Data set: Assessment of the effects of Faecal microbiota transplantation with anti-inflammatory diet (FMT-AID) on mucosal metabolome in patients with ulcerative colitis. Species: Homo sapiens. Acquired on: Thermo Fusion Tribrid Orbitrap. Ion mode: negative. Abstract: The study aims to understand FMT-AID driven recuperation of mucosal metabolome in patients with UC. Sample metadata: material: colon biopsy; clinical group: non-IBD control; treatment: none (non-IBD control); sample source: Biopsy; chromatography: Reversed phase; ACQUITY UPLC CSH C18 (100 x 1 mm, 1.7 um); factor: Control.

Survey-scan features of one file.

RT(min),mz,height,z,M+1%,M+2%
11.26,421.2724,1.6e4,-,-,-
11.26,758.4243,1.6e4,-,-,-
11.26,100.9349,1.4e4,-,-,-
11.26,297.1630,1.2e4,-,-,-
11.26,115.9224,1.2e4,-,-,-
11.26,381.2318,9.4e3,-,-,-
11.29,299.0311,9.4e4,-,-,-
11.29,77.2697,3.3e4,-,-,-
11.29,478.4124,3.2e4,-,-,-
11.29,437.3271,2.2e4,-,-,-
11.29,556.3178,1.8e4,-,-,-
11.29,321.2204,1.2e4,-,-,-
11.29,181.0635,1.2e4,-,-,-
11.32,119.5731,1.7e4,-,-,-
11.35,361.2154,4.0e4,-,-,-
11.35,578.2195,3.5e4,1,35,-
11.35,478.1796,2.9e4,-,-,-
11.35,479.2658,1.1e4,-,-,-
11.35,492.3102,1.1e4,-,-,-
11.35,506.2890,1.0e4,-,-,-
11.35,508.3041,1.0e4,-,-,-
11.35,333.2447,9.2e3,-,-,-
11.38,173.5380,5.6e4,-,-,-
11.38,474.2861,5.4e4,-,-,-
11.38,616.3626,2.3e4,-,-,-
11.38,534.3568,2.1e4,-,-,-
11.38,827.5647,1.8e4,-,-,-
11.38,431.1893,1.8e4,-,-,-
11.38,84.9905,1.5e4,-,-,-
11.41,802.5613,4.2e4,-,-,-
11.41,434.3044,1.5e4,-,-,-
11.41,419.2479,1.3e4,-,-,-
11.41,169.0869,8.8e3,-,-,-
11.44,436.3885,2.2e4,-,-,-
11.44,436.2605,1.8e4,-,-,-
11.44,197.0407,8.8e3,-,-,-
11.44,227.1290,8.1e3,-,-,-
11.44,339.1304,7.3e3,-,-,-
11.47,419.3015,1.1e5,1,23,-
11.47,536.2086,3.8e4,-,-,-
